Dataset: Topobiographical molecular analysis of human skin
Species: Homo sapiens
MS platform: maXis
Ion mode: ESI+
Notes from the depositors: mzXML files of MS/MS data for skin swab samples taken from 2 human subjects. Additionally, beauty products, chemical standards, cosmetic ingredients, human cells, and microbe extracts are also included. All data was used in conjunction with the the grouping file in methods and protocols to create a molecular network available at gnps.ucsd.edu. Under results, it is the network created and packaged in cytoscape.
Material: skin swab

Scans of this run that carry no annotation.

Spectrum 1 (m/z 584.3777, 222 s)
m/z | Relative
582.335 | 999
133.085 | 902
415.254 | 496
581.017 | 496
581.348 | 370
351.210 | 363
177.112 | 314
577.001 | 314
304.148 | 294
577.330 | 287
581.756 | 287
582.667 | 287
503.304 | 273
576.670 | 273
95.049 | 266
349.176 | 266
575.010 | 266
558.463 | 224
579.854 | 224
221.142 | 217
481.256 | 217
512.270 | 217

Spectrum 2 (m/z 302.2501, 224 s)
m/z | Relative
243.159 | 999
256.193 | 396
242.044 | 281
125.098 | 250
132.104 | 219
149.999 | 219
113.131 | 208
285.135 | 208
119.086 | 198
222.979 | 198
258.248 | 198
266.148 | 198
245.163 | 177

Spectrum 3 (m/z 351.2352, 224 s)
m/z | Relative
349.197 | 999
254.173 | 317
179.108 | 287
263.102 | 247
215.146 | 237
138.017 | 228
199.151 | 228
208.044 | 228
235.043 | 218
125.096 | 208
203.146 | 208
212.089 | 208
173.093 | 198
177.094 | 198
222.036 | 198
270.068 | 198
293.144 | 198
301.098 | 198
173.135 | 188
182.114 | 188
184.988 | 188
259.013 | 188

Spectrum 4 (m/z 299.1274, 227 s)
m/z | Relative
257.248 | 999
258.245 | 551
239.231 | 465
259.252 | 344
271.077 | 327
275.259 | 327
105.034 | 258
276.268 | 215
297.194 | 215
103.075 | 198
207.136 | 198
237.086 | 189
263.155 | 189
107.084 | 181
161.095 | 181
228.051 | 181
211.053 | 172
211.074 | 172
225.101 | 172
243.151 | 172
249.188 | 172
261.128 | 172

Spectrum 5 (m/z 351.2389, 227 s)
m/z | Relative
349.199 | 999
349.151 | 909
103.076 | 848
197.077 | 818
134.093 | 757
156.066 | 726
327.174 | 726
145.106 | 666
93.070 | 636
331.240 | 636
112.049 | 606
117.094 | 606
160.047 | 575

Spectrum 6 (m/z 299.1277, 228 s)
m/z | Relative
297.148 | 999
257.247 | 762
279.136 | 677
211.054 | 449
190.079 | 390
237.089 | 356
271.079 | 347
258.258 | 339
207.077 | 313
199.075 | 288
206.092 | 246
280.141 | 246
112.080 | 203
176.069 | 203
212.060 | 203
239.235 | 203
155.101 | 195
97.105 | 186
140.066 | 186
183.030 | 186
189.126 | 186
226.092 | 186

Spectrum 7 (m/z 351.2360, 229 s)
m/z | Relative
349.196 | 999
196.138 | 500
231.049 | 480
231.182 | 480
291.111 | 384
317.208 | 384
99.040 | 365
183.003 | 365
193.084 | 365

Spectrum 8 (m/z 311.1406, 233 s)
m/z | Relative
223.081 | 999
232.085 | 249
179.000 | 202
197.010 | 171
105.034 | 145
214.075 | 128
224.082 | 126
160.990 | 121
211.176 | 90
269.066 | 90
270.084 | 88
309.172 | 83
252.055 | 76
293.167 | 76
223.151 | 69
183.113 | 64
215.022 | 64
196.065 | 62
236.096 | 62
260.130 | 62
219.098 | 59
291.204 | 59

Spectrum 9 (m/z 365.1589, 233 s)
m/z | Relative
135.079 | 999
363.219 | 756
297.102 | 675
95.084 | 648
182.071 | 621
260.134 | 621
267.265 | 594
305.130 | 594
359.130 | 594
139.075 | 540
163.078 | 540
125.103 | 513
348.231 | 513
350.130 | 513
171.099 | 459
151.075 | 405
209.111 | 378
305.172 | 378

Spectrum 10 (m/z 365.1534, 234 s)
m/z | Relative
363.213 | 999
307.151 | 624
266.045 | 582
294.087 | 582
100.973 | 562
110.073 | 541
139.007 | 479
180.089 | 479
313.110 | 479
250.077 | 458
331.255 | 458
182.920 | 437
286.143 | 437
179.002 | 416
205.990 | 395
345.126 | 395
363.167 | 354

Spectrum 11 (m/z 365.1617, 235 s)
m/z | Relative
363.169 | 999
260.086 | 631
232.184 | 605
199.131 | 578
220.062 | 578
105.032 | 526
181.083 | 526
256.090 | 526
292.195 | 526
347.123 | 526
313.138 | 500
333.045 | 500
348.146 | 500
363.215 | 342

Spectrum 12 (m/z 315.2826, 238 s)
m/z | Relative
212.201 | 999
213.202 | 221
149.059 | 141
95.084 | 46
105.031 | 45

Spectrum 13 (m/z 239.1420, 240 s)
m/z | Relative
163.075 | 999
105.033 | 379
164.078 | 159
106.039 | 40

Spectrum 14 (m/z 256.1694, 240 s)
m/z | Relative
163.076 | 999
105.034 | 283
164.077 | 141
239.128 | 78
106.035 | 64
165.082 | 44

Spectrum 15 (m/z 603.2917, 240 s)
m/z | Relative
365.136 | 999
261.107 | 206
366.145 | 175
367.148 | 122
578.801 | 75
365.248 | 72
469.943 | 72
219.110 | 70
464.927 | 70
155.079 | 67
388.978 | 67
428.667 | 67
407.164 | 64
501.028 | 64
362.207 | 61
446.008 | 61
153.092 | 58
209.123 | 58
246.022 | 58
492.128 | 58
261.190 | 56
287.163 | 56

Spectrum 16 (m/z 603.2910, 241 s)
m/z | Relative
365.137 | 999
261.108 | 443
366.140 | 256
249.820 | 99
245.134 | 92
561.620 | 92
601.290 | 85
227.125 | 78
262.120 | 78
320.061 | 78
499.081 | 78
575.195 | 78
364.018 | 75
113.059 | 72
157.098 | 72
202.113 | 72
218.108 | 72
366.089 | 72
229.068 | 68
259.160 | 68
310.180 | 68
588.141 | 68

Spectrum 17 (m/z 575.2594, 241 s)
m/z | Relative
337.103 | 999
261.109 | 441
338.107 | 172
513.976 | 105
146.095 | 101
262.108 | 97
139.081 | 92
144.054 | 92
341.170 | 92
147.122 | 88
202.130 | 88
336.129 | 88
151.106 | 84
338.173 | 84
358.083 | 84
480.056 | 84
184.985 | 80
191.064 | 80
338.206 | 80
533.293 | 80
333.166 | 76
339.110 | 67

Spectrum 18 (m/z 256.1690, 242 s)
m/z | Relative
163.075 | 999
105.034 | 209
164.079 | 110
237.227 | 46

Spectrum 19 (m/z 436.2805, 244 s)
m/z | Relative
433.208 | 999
434.212 | 919
389.178 | 119
217.108 | 110
156.072 | 104
111.043 | 99
155.069 | 89
390.185 | 80
247.969 | 65
127.077 | 63
261.126 | 63
100.048 | 61
246.150 | 58
346.094 | 58
190.049 | 56
433.298 | 54
101.060 | 52
174.088 | 52
107.053 | 50
227.140 | 50
249.148 | 50
347.152 | 50

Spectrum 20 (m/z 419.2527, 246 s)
m/z | Relative
401.217 | 999
227.129 | 532
213.111 | 490
402.219 | 401
383.211 | 248
245.137 | 225
231.123 | 153
261.112 | 131
291.200 | 111
228.130 | 95
189.117 | 91
383.266 | 85
217.137 | 82
187.098 | 78
180.131 | 75
298.045 | 75
310.109 | 75
319.151 | 75
401.268 | 75
190.109 | 72
259.099 | 72
153.055 | 69

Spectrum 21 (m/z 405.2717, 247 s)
m/z | Relative
387.238 | 999
245.138 | 713
217.142 | 522
369.225 | 283
388.236 | 209
246.144 | 181
228.129 | 117
125.096 | 101
147.045 | 98
389.241 | 98
227.127 | 92
171.105 | 86
370.230 | 86
385.261 | 86
261.151 | 83
101.100 | 77
218.142 | 77
247.087 | 74
107.088 | 71
339.215 | 71
341.286 | 71
187.144 | 68

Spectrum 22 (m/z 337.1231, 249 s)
m/z | Relative
335.214 | 999
335.181 | 968
165.092 | 848
108.086 | 787
193.081 | 727
95.107 | 666
265.214 | 666
222.116 | 636
284.099 | 636
219.139 | 605
133.085 | 575
159.118 | 575
231.209 | 575
262.035 | 575
266.213 | 575
335.262 | 575

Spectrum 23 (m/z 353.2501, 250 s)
m/z | Relative
351.215 | 999
351.174 | 491
330.120 | 438
121.069 | 403
263.199 | 403
193.054 | 386
195.098 | 386
138.984 | 368
293.219 | 368
139.106 | 351
183.106 | 351
219.137 | 351
229.098 | 351
249.113 | 351
317.201 | 351
196.135 | 333
257.042 | 333
332.212 | 263

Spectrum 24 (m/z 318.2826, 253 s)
m/z | Relative
199.169 | 999
200.175 | 83
141.087 | 58
219.116 | 58
155.109 | 53
113.099 | 51
133.103 | 51
158.107 | 51
189.162 | 48
191.147 | 48
283.134 | 48
276.126 | 46
316.189 | 46
172.973 | 44
301.170 | 44
303.178 | 44

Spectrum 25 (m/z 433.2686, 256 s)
m/z | Relative
245.138 | 999
227.127 | 858
415.232 | 789
397.225 | 433
255.210 | 378
431.241 | 341
416.235 | 283
228.131 | 239
171.101 | 170
246.142 | 139
131.083 | 89
256.210 | 89
125.097 | 87
398.263 | 81
225.113 | 73
342.140 | 71
379.229 | 68
197.130 | 63
349.918 | 63
98.104 | 60
143.109 | 60
247.156 | 60

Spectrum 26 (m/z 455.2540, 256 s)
m/z | Relative
239.124 | 999
267.124 | 389
383.164 | 389
337.150 | 358
175.116 | 336
211.089 | 326
225.095 | 273
453.236 | 273
285.142 | 263
246.060 | 231
256.147 | 231
295.156 | 231
242.124 | 221
351.165 | 221
147.045 | 210
148.120 | 210
152.071 | 210
261.116 | 210
262.999 | 210
392.058 | 210
436.304 | 210
97.103 | 200

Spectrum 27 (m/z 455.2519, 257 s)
m/z | Relative
239.124 | 999
253.855 | 316
381.672 | 291
125.095 | 278
240.096 | 278
452.311 | 278
240.123 | 266
453.289 | 266
234.102 | 253
452.269 | 253
310.158 | 240
315.143 | 240
323.190 | 240
337.219 | 240
437.209 | 228
417.243 | 202
267.124 | 190

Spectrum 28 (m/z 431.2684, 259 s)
m/z | Relative
227.128 | 999
415.232 | 835
245.138 | 590
397.221 | 379
255.209 | 292
416.235 | 177
246.141 | 151
228.130 | 130
125.093 | 121
235.135 | 94
256.214 | 83
171.103 | 79
145.099 | 70
189.118 | 62
91.057 | 55
398.225 | 55
206.190 | 53
334.200 | 53
111.077 | 51
153.087 | 49
208.139 | 49
370.086 | 49

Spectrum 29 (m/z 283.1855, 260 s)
m/z | Relative
107.049 | 999
189.128 | 147
133.065 | 125
108.055 | 119
103.075 | 95
190.131 | 81
147.077 | 73
240.155 | 73
181.168 | 71
115.076 | 68
107.088 | 65
222.090 | 65
233.118 | 65
281.207 | 65
105.070 | 62
169.083 | 62
183.103 | 62
223.125 | 62
239.151 | 62
276.133 | 62
148.080 | 60
177.174 | 60

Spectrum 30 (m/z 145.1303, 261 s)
m/z | Relative
103.075 | 999
115.077 | 396
117.091 | 386
109.099 | 264
110.102 | 236
127.113 | 217
122.013 | 207
104.011 | 123

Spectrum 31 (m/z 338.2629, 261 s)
m/z | Relative
110.070 | 999
156.077 | 689
211.985 | 500
258.073 | 431
301.139 | 431
307.103 | 431
323.213 | 414
149.055 | 396
211.088 | 396
278.938 | 362
202.082 | 345
107.069 | 327
185.113 | 327
193.120 | 327
207.096 | 327
281.175 | 327
315.087 | 327
276.092 | 276

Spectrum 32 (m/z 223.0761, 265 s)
m/z | Relative
207.031 | 999
209.010 | 352
208.033 | 256
191.002 | 248
95.086 | 240
185.053 | 224
118.995 | 192
151.025 | 184
179.122 | 184
111.979 | 176
160.990 | 176
165.097 | 176
221.072 | 176
101.952 | 168
146.997 | 168
155.018 | 168
163.040 | 168
217.081 | 168
145.046 | 160
187.131 | 160
206.059 | 160
159.975 | 152

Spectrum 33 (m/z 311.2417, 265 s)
m/z | Relative
278.248 | 999
296.265 | 135
195.172 | 131
248.239 | 116
151.153 | 104
109.107 | 96
266.263 | 89
247.091 | 85
257.087 | 85
79.008 | 81
117.071 | 81
245.063 | 81
249.113 | 81
279.234 | 81
247.047 | 77
265.097 | 77
268.066 | 77
271.209 | 77
132.078 | 73
188.081 | 73
260.233 | 73
273.189 | 73

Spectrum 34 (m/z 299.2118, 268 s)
m/z | Relative
266.247 | 999
236.237 | 159
257.246 | 112
248.234 | 102
183.175 | 86
264.229 | 83
284.256 | 81
249.222 | 74
109.101 | 66
200.205 | 66
239.240 | 60
182.113 | 52
123.071 | 47
284.310 | 43

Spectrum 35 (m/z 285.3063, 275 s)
m/z | Relative
240.231 | 999
133.103 | 134
180.837 | 129
265.183 | 129
105.069 | 124
131.104 | 124
243.113 | 124
121.102 | 114
196.099 | 114
269.277 | 114
106.088 | 109
241.231 | 109
268.268 | 109
123.081 | 104
248.248 | 104
126.097 | 99
187.169 | 99
212.153 | 99
220.180 | 99
233.209 | 99
97.101 | 94
135.118 | 94

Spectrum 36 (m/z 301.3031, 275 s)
m/z | Relative
240.232 | 999
241.238 | 317
109.107 | 109
266.249 | 109
163.113 | 91
133.067 | 84
147.082 | 84
249.181 | 84
163.073 | 80
191.166 | 80
258.213 | 80
113.095 | 77
139.110 | 77
149.099 | 77
157.049 | 73
173.043 | 73
98.034 | 69
107.050 | 69
199.067 | 69
221.039 | 69
236.234 | 69
283.115 | 69

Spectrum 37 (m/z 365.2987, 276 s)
m/z | Relative
307.271 | 999
262.215 | 535
126.052 | 399
240.230 | 298
263.217 | 232
127.054 | 192
110.072 | 172
363.192 | 172
363.330 | 167
363.259 | 156
243.108 | 151
308.272 | 151
249.166 | 141
283.138 | 136
350.126 | 131
121.025 | 126
155.099 | 126
248.163 | 126
362.765 | 121
156.077 | 116
200.123 | 116
238.125 | 116

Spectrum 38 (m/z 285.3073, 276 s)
m/z | Relative
240.232 | 999
165.138 | 472
268.267 | 361
99.082 | 347
243.234 | 347
260.073 | 319
95.084 | 305
159.136 | 291
237.108 | 291
267.194 | 291
241.234 | 278
200.134 | 264
205.200 | 264
106.085 | 250

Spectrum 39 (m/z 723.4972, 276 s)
m/z | Relative
365.277 | 999
366.279 | 634
240.231 | 225
307.269 | 140
148.086 | 112
311.294 | 100
367.212 | 100
499.281 | 100
510.170 | 100
719.387 | 100
372.292 | 96
572.737 | 96
251.151 | 92
353.221 | 88
181.096 | 84
286.187 | 84
519.277 | 84
697.328 | 84
705.912 | 84
126.063 | 80
127.052 | 80
131.061 | 80

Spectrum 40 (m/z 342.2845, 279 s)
m/z | Relative
240.232 | 999
163.075 | 315
223.204 | 185
283.191 | 185
105.032 | 167
241.234 | 139
163.098 | 131
164.078 | 114
284.193 | 94
111.047 | 77
177.139 | 68
181.198 | 68
287.177 | 68
326.241 | 60
122.027 | 57
129.077 | 57
238.107 | 57
289.215 | 57
326.215 | 57
135.118 | 54
340.289 | 54
285.207 | 43

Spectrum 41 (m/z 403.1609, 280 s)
m/z | Relative
183.030 | 999
165.049 | 585
211.023 | 542
259.052 | 500
327.092 | 471
388.113 | 414
330.068 | 400
127.046 | 386
175.097 | 386
185.118 | 386
180.049 | 371
246.094 | 371
301.069 | 371
331.072 | 371
168.004 | 357
194.019 | 357
325.021 | 357
225.149 | 343
129.079 | 328
132.103 | 328
169.016 | 328
309.039 | 328

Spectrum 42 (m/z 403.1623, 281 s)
m/z | Relative
373.095 | 999
244.078 | 799
130.050 | 771
301.071 | 771
149.058 | 713
163.078 | 713
186.023 | 713
279.237 | 713
329.070 | 713
312.253 | 685
383.679 | 656
401.273 | 656
153.095 | 628
185.126 | 628
272.133 | 599
211.023 | 571
229.146 | 571
277.069 | 571
183.028 | 542
191.065 | 542
235.095 | 542
311.052 | 542

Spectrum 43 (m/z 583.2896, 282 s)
m/z | Relative
297.123 | 999
238.109 | 510
227.117 | 438
436.187 | 365
269.127 | 357
271.101 | 314
209.111 | 306
240.125 | 299
435.180 | 292
421.204 | 284
268.121 | 263
331.173 | 255
210.111 | 241
450.211 | 241
330.164 | 226
300.113 | 219
211.120 | 211
279.111 | 211
298.125 | 204
504.702 | 204
111.085 | 190
144.075 | 190

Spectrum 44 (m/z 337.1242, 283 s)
m/z | Relative
335.212 | 999
316.290 | 785
257.254 | 619
173.997 | 571
213.162 | 500
334.304 | 476
330.987 | 452
283.220 | 357

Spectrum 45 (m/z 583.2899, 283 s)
m/z | Relative
297.124 | 999
237.101 | 734
239.116 | 477
298.125 | 468
225.097 | 415
238.110 | 407
209.107 | 345
292.144 | 345
449.201 | 345
435.174 | 309
421.174 | 256
316.286 | 248
271.131 | 239
251.125 | 230
316.143 | 230
541.964 | 221
174.098 | 203
204.087 | 203
228.097 | 203
285.118 | 203
328.141 | 203
379.047 | 203

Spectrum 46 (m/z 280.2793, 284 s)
m/z | Relative
250.252 | 999
136.079 | 606
263.237 | 464
76.100 | 428
110.031 | 428
213.929 | 392
239.119 | 392
123.068 | 375
262.251 | 375
104.058 | 357
107.072 | 357
113.093 | 339
153.088 | 339
161.978 | 339
179.143 | 339
248.237 | 339
271.082 | 339
278.245 | 232

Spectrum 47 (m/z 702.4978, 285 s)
m/z | Relative
316.284 | 999
317.286 | 289
298.273 | 221
250.253 | 167
280.263 | 160
299.275 | 140
409.156 | 108
318.285 | 97
281.261 | 95
278.249 | 90
300.294 | 63
319.852 | 63
602.324 | 61
210.111 | 59
95.088 | 56
246.147 | 56
324.186 | 54
479.329 | 54
111.060 | 52
190.922 | 52
211.099 | 52
252.147 | 52

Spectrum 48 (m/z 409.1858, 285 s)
m/z | Relative
175.152 | 999
141.113 | 957
261.113 | 957
384.213 | 957
251.113 | 915
393.264 | 915
341.097 | 874
377.791 | 832
223.099 | 791
223.131 | 791
373.179 | 791
269.136 | 749
407.238 | 624

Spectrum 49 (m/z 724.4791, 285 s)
m/z | Relative
409.161 | 999
410.163 | 501
335.219 | 117
337.097 | 101
677.474 | 101
451.234 | 95
717.453 | 89
111.077 | 83
131.093 | 80
133.087 | 77
161.101 | 77
197.100 | 77
678.603 | 77
108.088 | 74
337.216 | 74
411.171 | 74
190.118 | 71
289.110 | 71
336.227 | 71
338.109 | 68
343.112 | 68
420.242 | 68

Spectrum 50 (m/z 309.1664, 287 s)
m/z | Relative
235.073 | 999
147.083 | 713
161.062 | 678
163.075 | 487
107.047 | 476
138.071 | 464
165.070 | 464
277.126 | 464
133.065 | 428
135.084 | 428
229.088 | 428
162.067 | 392
236.078 | 392
189.053 | 369
218.081 | 369
137.060 | 345
155.060 | 345
171.078 | 345
249.125 | 345
267.097 | 345
129.069 | 321
177.065 | 297

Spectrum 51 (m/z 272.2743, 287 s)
m/z | Relative
254.247 | 999
224.242 | 235
255.250 | 162
237.217 | 107
104.071 | 96
105.036 | 87
236.238 | 84
178.130 | 70
252.071 | 67
270.274 | 67
106.049 | 64
183.181 | 64
255.282 | 64
256.249 | 64
121.101 | 61
137.096 | 61
234.215 | 61
211.060 | 55
230.937 | 55
254.150 | 55
237.183 | 52

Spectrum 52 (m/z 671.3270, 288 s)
m/z | Relative
669.268 | 999
251.044 | 749
215.138 | 727
667.338 | 590
661.926 | 568
669.385 | 568
143.092 | 545
365.135 | 545
368.127 | 545
131.090 | 522
161.096 | 522
179.113 | 522
189.113 | 522
255.241 | 522
293.137 | 522
539.259 | 522
163.108 | 500
171.074 | 500
242.118 | 500
263.044 | 500
546.370 | 500
657.427 | 500

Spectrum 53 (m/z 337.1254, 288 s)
m/z | Relative
335.216 | 999
141.068 | 568
259.201 | 545
220.103 | 522
287.173 | 522
258.117 | 500
313.040 | 500
314.068 | 500
325.178 | 500
289.195 | 477
93.067 | 454
160.987 | 454
319.219 | 454
153.095 | 431
168.112 | 431
278.105 | 431

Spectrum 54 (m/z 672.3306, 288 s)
m/z | Relative
669.273 | 999
253.064 | 828
293.270 | 685
220.144 | 657
286.207 | 657
387.188 | 657
488.966 | 657
650.594 | 657
360.039 | 628
492.295 | 628
371.108 | 600
111.049 | 571
154.075 | 571
227.125 | 571
261.109 | 571
367.128 | 571
421.237 | 571
127.117 | 543
136.079 | 543
150.060 | 543
298.069 | 543
423.242 | 543

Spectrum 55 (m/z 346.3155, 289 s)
m/z | Relative
227.200 | 999
228.204 | 394
328.322 | 342
344.131 | 297
310.311 | 218
311.312 | 173
164.078 | 165
344.282 | 143
322.119 | 139
131.070 | 101
125.165 | 98
181.064 | 98
259.080 | 98
146.107 | 94
224.133 | 94
189.121 | 86
107.086 | 83
155.077 | 83
277.204 | 83
95.084 | 79
105.031 | 79
228.121 | 79

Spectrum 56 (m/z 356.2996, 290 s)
m/z | Relative
297.205 | 999
195.173 | 421
163.075 | 300
159.076 | 271
298.207 | 235
213.185 | 228
341.249 | 193
236.973 | 178
313.072 | 171
111.045 | 164
144.102 | 164
288.114 | 164
327.146 | 164
135.079 | 157
200.081 | 157
113.072 | 150
107.088 | 143
189.107 | 143
316.801 | 143
325.100 | 143
332.041 | 143
141.115 | 136

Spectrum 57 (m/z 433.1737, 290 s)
m/z | Relative
345.062 | 999
163.113 | 957
360.078 | 871
165.055 | 808
373.052 | 808
325.032 | 744
271.056 | 680
299.058 | 680
418.126 | 638
307.730 | 595
311.052 | 574
316.094 | 552
327.200 | 552
189.054 | 531
257.071 | 531
149.061 | 510
182.079 | 510
197.022 | 510
247.097 | 510
285.082 | 510
361.089 | 510
430.171 | 510

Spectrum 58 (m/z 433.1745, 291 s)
m/z | Relative
359.082 | 999
431.206 | 999
345.060 | 916
165.054 | 812
327.050 | 729
221.119 | 603
418.119 | 583
289.065 | 562
342.666 | 562
388.086 | 562
223.083 | 520
253.083 | 520
293.178 | 520
387.073 | 520
216.043 | 500
302.158 | 500
327.164 | 500
301.042 | 479
315.048 | 479
359.273 | 479
204.080 | 458
310.008 | 458

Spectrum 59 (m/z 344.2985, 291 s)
m/z | Relative
163.076 | 999
285.210 | 688
105.033 | 535
286.214 | 328
99.044 | 280
233.042 | 216
240.241 | 192
300.022 | 184
139.103 | 176
165.085 | 176
141.068 | 168
156.076 | 160
211.095 | 152
232.090 | 152
324.290 | 152
293.218 | 144
294.281 | 128
308.277 | 112

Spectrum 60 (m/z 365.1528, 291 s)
m/z | Relative
309.214 | 999
363.218 | 999
247.144 | 794
233.956 | 705
109.097 | 676
174.133 | 647
223.960 | 647
97.065 | 617
285.276 | 617
265.144 | 587
123.043 | 558
303.091 | 558

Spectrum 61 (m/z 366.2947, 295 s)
m/z | Relative
156.077 | 999
110.073 | 936
276.129 | 354
364.187 | 329
305.279 | 304
95.060 | 291
173.098 | 278
123.120 | 265
159.118 | 265
320.272 | 265
232.168 | 253
158.077 | 240
165.089 | 240
202.130 | 240
235.043 | 240
348.264 | 228

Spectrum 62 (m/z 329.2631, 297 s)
m/z | Relative
130.050 | 999
149.060 | 532
147.076 | 523
129.065 | 498
200.202 | 234
183.173 | 178
101.070 | 161
148.080 | 159
294.279 | 114
312.222 | 103
105.031 | 100
131.050 | 100
273.124 | 83
293.193 | 81
327.074 | 81
283.252 | 78
263.086 | 75
127.114 | 67
109.103 | 64
309.207 | 64
174.104 | 61
208.965 | 61

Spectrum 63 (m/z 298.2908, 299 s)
m/z | Relative
280.263 | 999
281.267 | 249
257.248 | 157
282.279 | 114
163.073 | 107
262.255 | 105
123.116 | 94
250.251 | 81
221.116 | 70
247.174 | 59
96.079 | 57
121.098 | 57
252.261 | 55
262.022 | 52
275.259 | 52
117.087 | 50
251.253 | 50
101.060 | 48
136.083 | 48
181.161 | 48
201.035 | 48
215.192 | 48
